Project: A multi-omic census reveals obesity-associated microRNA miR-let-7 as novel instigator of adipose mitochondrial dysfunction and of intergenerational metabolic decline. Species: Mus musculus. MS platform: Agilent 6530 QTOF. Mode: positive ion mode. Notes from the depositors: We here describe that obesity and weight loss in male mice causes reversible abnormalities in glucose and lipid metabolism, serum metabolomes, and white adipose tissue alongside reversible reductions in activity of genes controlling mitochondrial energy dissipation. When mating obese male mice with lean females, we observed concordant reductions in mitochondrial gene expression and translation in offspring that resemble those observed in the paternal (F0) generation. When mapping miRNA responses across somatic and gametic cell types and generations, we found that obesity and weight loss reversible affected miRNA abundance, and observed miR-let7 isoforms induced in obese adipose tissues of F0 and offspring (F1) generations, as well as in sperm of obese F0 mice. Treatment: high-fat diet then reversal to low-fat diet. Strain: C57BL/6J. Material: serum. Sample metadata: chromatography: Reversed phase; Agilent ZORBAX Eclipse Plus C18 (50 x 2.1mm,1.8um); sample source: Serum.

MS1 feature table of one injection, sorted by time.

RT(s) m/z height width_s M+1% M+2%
537 766.526 9.2e2 3 - -
537 770.852 8.5e2 7 - -
537 678.478 8.4e2 9 - -
537 417.301 1.7e3 11 - -
537 435.340 1.1e3 3 - -
537 294.940 9.8e2 12 - -
537 426.310 8.9e2 7 - -
537 229.274 8.4e2 9 - -
537 629.497 6.8e2 3 - -
537 566.895 1.3e3 3 - -
538 860.610 2.5e3 69 35 -
538 485.191 1.6e3 23 - -
538 405.299 1.4e3 35 - -
538 261.135 1.1e3 6 - -
538 685.438 8.9e2 22 - -
538 274.274 8.8e2 5 - -
538 227.125 1.7e3 34 - -
538 443.303 1.7e3 9 - -
538 383.207 9.2e2 4 - -
538 178.123 7.6e2 5 - -
538 584.471 1.6e3 4 41 -
538 1013.677 1.0e3 5 - -
538 1011.670 7.1e2 24 - -
539 217.102 1.8e3 2 - -
539 498.902 1.5e3 48 - -
539 294.181 9.8e2 13 - -
539 873.615 7.0e2 11 77 -
539 663.454 1.8e3 53 - -
539 391.285 1.5e3 19 - -
539 276.167 1.1e3 13 - -
539 702.868 9.3e2 6 - -
539 257.303 8.4e2 2 - -
539 455.308 2.2e3 26 47 -
539 430.914 2.0e3 20 - -
539 480.235 1.5e3 22 - -
539 435.336 9.2e2 3 - -
539 64.081 8.7e2 14 - -
539 276.172 8.1e2 2 - -
540 540.446 2.0e3 3 34 -
540 634.877 1.1e3 17 - -
540 545.402 6.8e2 3 - -
540 566.889 1.4e3 11 - -
541 369.298 1.9e3 3 - -
541 496.421 1.8e3 4 36 -
541 217.108 1.5e3 3 - -
541 413.324 2.2e3 2 - -
541 408.368 2.1e3 4 - -
541 435.342 1.1e3 2 - -
541 195.122 8.3e2 10 - -
541 298.348 7.4e2 3 - -
541 414.319 6.8e2 4 - -
541 340.359 2.0e3 19 - -
541 452.395 1.9e3 4 43 -
541 364.341 1.6e3 3 - -
541 501.375 1.1e3 4 37 -
541 664.461 8.2e2 4 - -
541 347.313 6.9e2 3 - -
542 501.164 1.0e3 6 - -
542 448.342 9.0e2 4 - -
542 998.695 9.7e2 40 66 -
542 371.312 7.6e2 3 - -
542 407.205 7.5e2 19 - -
542 466.532 7.5e2 5 45 -
543 1013.667 9.8e2 22 - -
543 121.172 9.1e2 4 - -
543 383.205 7.6e2 5 - -
543 1012.680 7.5e2 3 - -
543 274.273 7.4e2 5 - -
543 894.490 7.0e2 11 56 -
543 941.700 7.0e2 10 - -
543 915.416 7.0e2 5 - -
543 360.343 6.9e2 6 - -
543 426.316 7.8e2 10 - -
543 328.385 7.3e2 8 - -
544 405.300 1.3e3 3 - -
544 103.131 1.3e3 23 - -
544 135.003 6.7e2 12 - -
544 342.373 1.5e3 34 - -
544 352.340 1.1e3 12 - -
544 304.300 8.2e2 10 - -
544 685.431 7.7e2 2 - -
545 997.692 1.4e3 38 - -
545 229.270 7.4e2 8 - -
545 426.309 9.1e2 5 - -
545 686.438 6.8e2 11 - -
546 274.278 7.5e2 3 - -
546 178.124 7.1e2 7 - -
547 485.195 9.6e2 2 - -
547 273.171 7.7e2 5 - -
547 435.334 1.0e3 8 - -
547 448.348 6.7e2 9 - -
548 391.284 1.5e3 11 - -
548 459.279 7.5e2 4 - -
548 430.914 1.8e3 23 - -
548 417.296 1.3e3 6 - -
548 485.189 1.2e3 3 - -
548 770.852 7.2e2 8 - -
548 456.316 8.3e2 3 - -
548 100.186 7.2e2 4 - -
549 251.048 1.2e3 5 - -
549 229.276 7.0e2 2 - -
549 329.188 6.8e2 2 - -
549 340.360 1.6e3 5 - -
549 195.123 7.4e2 8 - -
549 298.348 6.9e2 6 - -
550 147.983 1.4e3 22 - -
550 327.199 1.1e3 6 - -
550 273.166 7.0e2 4 - -
550 944.999 6.8e2 7 - -
550 664.456 9.4e2 19 - -
550 368.423 7.3e2 10 - -
551 417.299 1.6e3 33 - -
551 838.844 7.1e2 4 - -
551 121.140 1.7e3 20 - -
551 458.286 1.3e3 4 - -
551 435.338 1.1e3 4 - -
551 294.941 1.0e3 11 - -
551 501.163 1.0e3 9 - -
551 256.300 4.1e3 47 - -
551 145.079 1.9e3 12 - -
551 271.152 9.0e2 7 - -
551 456.309 7.5e2 8 - -
551 999.702 6.7e2 3 - -
552 702.859 1.0e3 11 - -
552 722.503 9.4e2 5 52 -
552 229.272 8.8e2 14 - -
552 368.429 7.1e2 6 - -
552 122.094 1.4e3 31 - -
552 121.171 9.4e2 10 - -
552 446.891 7.2e2 6 - -
553 983.710 7.1e2 7 - -
553 422.328 1.3e3 12 - -
553 261.131 9.6e2 7 - -
554 360.342 6.9e2 5 - -
554 275.164 3.7e3 2 - -
554 485.193 1.3e3 5 - -
554 114.067 1.1e3 14 - -
554 770.859 9.5e2 9 - -
555 145.117 1.1e3 6 - -
555 634.882 1.0e3 7 - -
555 327.195 7.8e2 5 - -
555 702.865 1.1e3 11 - -
555 770.849 9.6e2 14 - -
555 430.919 1.5e3 4 - -
555 766.535 6.7e2 2 - -
556 362.927 1.9e3 37 - -
556 566.890 1.6e3 14 - -
556 391.283 1.3e3 6 - -
556 276.170 8.4e2 2 - -
556 195.121 6.7e2 6 - -
556 340.358 1.7e3 11 - -
556 158.965 1.3e3 7 - -
556 722.504 8.7e2 11 - -
556 767.533 7.0e2 2 - -
556 514.880 6.9e2 9 - -
556 999.691 8.4e2 27 - -
556 838.837 8.1e2 16 - -
557 294.941 1.0e3 4 - -
557 64.082 9.1e2 17 - -
557 352.340 8.8e2 15 - -
557 766.524 7.6e2 2 - -
557 566.886 1.3e3 9 - -
557 634.876 1.2e3 11 - -
557 455.313 1.9e3 2 - -
557 443.306 1.6e3 25 - -
557 446.887 6.8e2 6 - -
558 941.696 6.8e2 5 - -
558 1013.676 9.4e2 10 - -
558 145.985 2.7e3 56 - -
558 227.123 1.9e3 3 - -
558 273.166 1.1e3 8 - -
558 294.179 7.6e2 10 - -
559 294.937 8.5e2 4 - -
559 766.534 7.6e2 3 - -
559 899.440 1.2e3 23 - -
559 406.203 1.7e3 13 - -
559 360.336 7.1e2 6 - -
560 275.164 3.6e3 14 - -
560 899.434 1.1e3 4 77 -
561 485.192 1.1e3 9 - -
561 426.312 7.0e2 8 - -
561 509.283 7.1e2 8 - -
561 149.124 7.1e2 3 - -
561 294.941 1.0e3 7 - -
561 65.019 8.2e2 8 - -
562 261.131 1.2e3 12 - -
562 147.079 8.2e2 5 - -
562 422.322 1.4e3 6 - -
562 446.885 8.3e2 5 - -
562 434.197 7.4e2 10 - -
562 678.469 7.3e2 11 - -
563 455.308 1.7e3 14 - -
563 685.440 7.4e2 5 - -
563 242.926 1.4e3 20 - -
563 443.301 1.3e3 7 - -
563 663.450 1.3e3 6 - -
563 217.105 1.4e3 6 - -
564 227.126 1.7e3 12 - -
564 1013.670 1.0e3 12 - -
564 999.681 6.8e2 3 - -
564 158.964 1.8e3 14 - -
564 406.205 1.1e3 5 - -
564 150.025 7.6e2 2 - -
564 147.983 1.2e3 4 - -
564 121.169 9.0e2 8 - -
564 901.428 8.4e2 9 - -
565 766.528 9.3e2 11 41 -
565 368.423 7.6e2 6 - -
565 135.004 6.9e2 4 - -
565 447.344 1.5e3 18 - -
565 114.066 1.3e3 7 - -
565 471.276 8.5e2 4 - -
565 145.080 1.9e3 4 - -
566 128.151 8.5e2 18 - -
566 722.508 7.9e2 7 - -
566 916.422 7.4e2 5 - -
566 271.155 7.0e2 5 - -
566 459.278 1.1e3 12 - -
567 422.326 1.3e3 6 - -
567 899.443 1.0e3 10 - -
567 458.278 2.4e3 24 - -
567 178.123 1.1e3 22 - -
567 140.067 9.4e2 8 - -
568 915.419 9.2e2 3 - -
568 352.338 8.8e2 6 - -
568 900.455 7.9e2 3 - -
568 100.156 1.5e3 4 - -
568 501.165 1.4e3 16 33 -
569 501.168 1.3e3 6 - -
569 1014.677 8.4e2 14 - -
569 114.066 1.0e3 4 - -
569 306.894 9.6e2 3 - -
569 365.103 6.8e2 3 - -
569 480.240 7.7e2 3 - -
570 217.106 1.9e3 4 - -
570 459.274 1.1e3 9 - -
570 145.113 1.1e3 6 - -
570 485.192 9.2e2 7 - -
570 86.948 8.6e2 4 - -
570 238.907 8.5e2 4 - -
570 279.653 7.5e2 2 - -
570 142.991 3.9e3 9 - -
570 211.947 8.9e2 6 - -
570 124.087 7.6e2 23 - -
571 112.018 1.4e3 9 - -
571 114.955 7.9e2 5 - -
571 158.155 7.5e2 5 - -
571 147.951 1.7e3 4 - -
571 521.241 1.4e3 7 - -
571 147.979 1.4e3 5 - -
571 100.183 9.3e2 10 - -
571 471.284 6.9e2 6 - -
571 187.090 1.6e3 2 - -
571 346.133 9.7e2 4 - -
571 147.074 9.1e2 3 - -
571 64.081 7.0e2 2 - -
571 195.124 6.9e2 5 - -
572 100.959 3.0e3 9 - -
572 279.153 2.3e3 8 - -
572 92.007 1.5e3 10 - -
572 139.986 1.4e3 7 - -
572 261.135 7.2e2 5 - -
572 111.020 3.5e3 9 - -
572 124.964 3.0e3 8 - -
572 190.978 1.0e3 11 - -
572 102.963 9.5e2 5 - -
572 91.008 3.6e3 8 - -
572 70.992 2.0e3 5 - -
572 92.504 1.9e3 10 - -
572 85.941 1.7e3 9 - -
572 141.989 1.2e3 4 - -
572 397.237 8.4e2 6 - -
572 111.945 8.0e2 7 - -
572 213.944 6.7e2 3 - -
573 352.335 1.1e3 2 - -
573 227.126 1.0e3 6 - -
573 252.860 9.3e2 4 - -
573 334.915 8.3e2 5 - -
573 169.044 7.7e2 5 - -
573 279.649 7.3e2 4 - -
573 250.863 1.3e3 5 - -
573 128.016 1.0e3 7 - -
573 173.077 7.7e2 8 - -
574 291.890 4.0e3 5 - -
574 293.887 3.0e3 5 19 45
574 332.919 1.2e3 2 - -
574 280.153 1.0e3 6 - -
574 352.341 8.2e2 4 - -
574 270.162 1.1e3 3 - -
574 60.046 1.8e3 12 - -
574 443.304 9.8e2 4 - -
575 503.272 1.3e3 5 - -
575 90.935 9.1e2 3 - -
575 82.022 7.9e2 6 - -
575 259.938 6.7e2 5 - -
575 257.941 1.1e3 6 - -
575 138.978 8.6e2 9 - -
575 178.124 8.0e2 4 - -
575 147.111 6.7e2 6 - -
575 274.911 6.7e2 5 - -
575 110.010 3.1e3 6 - -
575 273.917 3.0e3 5 - -
575 223.989 2.8e3 10 - -
575 275.913 1.5e3 5 - -
575 114.066 1.1e3 3 - -
575 239.970 7.7e2 4 - -
576 151.035 2.6e3 7 - -
576 239.965 7.4e2 4 - -
576 249.649 7.8e2 5 - -
576 419.852 7.0e2 6 - -
576 234.887 6.8e2 5 - -
576 255.942 1.8e3 6 - -
576 232.892 1.6e3 6 - -
576 152.948 9.9e2 7 - -
576 129.976 7.4e2 3 - -
577 214.919 1.3e3 5 - -
577 147.975 9.1e2 3 - -
577 230.890 3.0e3 7 - -
577 181.989 1.5e3 7 - -
577 190.982 7.6e2 2 - -
577 121.169 9.1e2 9 - -
578 89.009 1.3e3 8 - -
578 133.972 1.4e3 4 - -
578 286.892 1.3e3 3 - -
578 96.967 7.1e2 4 - -
578 129.980 6.9e2 6 - -
579 417.844 7.3e2 6 - -
579 145.973 1.6e3 3 - -
579 137.965 7.0e2 9 - -
580 110.014 1.8e3 5 - -
580 376.823 7.4e2 6 - -
580 149.952 1.6e3 5 - -
580 151.949 1.1e3 8 - -
580 295.884 9.4e2 6 - -
581 178.990 7.5e2 6 - -
581 288.898 1.5e3 6 - -
581 145.978 1.1e3 3 - -
582 109.946 1.9e3 10 - -
582 363.793 7.8e2 5 - -
582 259.891 7.7e2 5 - -
582 149.985 2.8e3 4 - -
582 318.794 8.1e2 5 - -
582 183.990 3.6e3 14 - -
582 89.610 8.6e2 18 - -
583 246.863 4.1e3 7 - -
583 98.051 6.7e2 3 - -
583 139.964 3.9e3 16 - -
583 285.896 1.6e3 14 - -
583 89.584 1.5e3 19 - -
583 133.970 1.1e3 3 - -
583 112.957 7.0e2 4 - -
583 149.988 2.6e3 3 - -
583 200.994 1.1e3 10 - -
583 95.967 1.0e3 5 - -
583 83.941 7.3e2 5 - -
584 88.510 1.9e3 19 - -
584 130.969 8.1e2 5 - -
584 924.014 7.9e2 2 - -
584 68.994 3.4e3 13 - -
584 180.990 2.5e3 14 - -
584 288.894 1.5e3 8 - -
584 328.917 1.5e3 8 - -
584 289.892 1.2e3 9 - -
584 304.896 1.1e3 7 - -
584 181.986 8.8e2 1 - -
585 186.975 1.9e3 5 - -
585 117.938 7.7e2 9 - -
585 56.943 1.7e3 14 - -
586 279.859 1.1e3 2 - -
586 320.888 8.7e2 3 - -
586 277.860 2.6e3 3 - -
586 318.885 1.7e3 2 - -
586 90.904 1.4e3 2 - -
586 170.964 9.4e2 1 - -
586 133.966 8.8e2 4 - -
586 118.911 8.6e2 3 - -
586 320.883 6.8e2 4 - -
586 79.942 6.7e2 10 - -
586 133.927 4.1e3 2 - -
586 308.860 1.2e3 2 - -
586 294.866 7.9e2 4 - -
586 129.935 7.6e2 3 - -
587 318.888 1.9e3 3 - -
587 100.156 7.1e2 11 - -
587 98.968 1.3e3 9 - -
587 183.092 1.2e3 2 - -
588 201.978 1.0e3 3 - -
588 100.933 1.2e3 14 - -
588 98.965 1.1e3 5 - -
588 241.884 2.3e3 3 - -
588 42.034 1.0e3 10 - -
589 259.890 7.8e2 8 - -
589 282.910 1.5e3 4 - -
589 121.169 1.2e3 4 - -
589 299.910 9.5e2 9 - -
589 363.793 6.8e2 6 - -
590 149.986 3.2e3 13 - -
590 183.128 7.7e2 4 - -
590 137.965 7.1e2 3 - -
590 142.055 2.1e3 7 - -
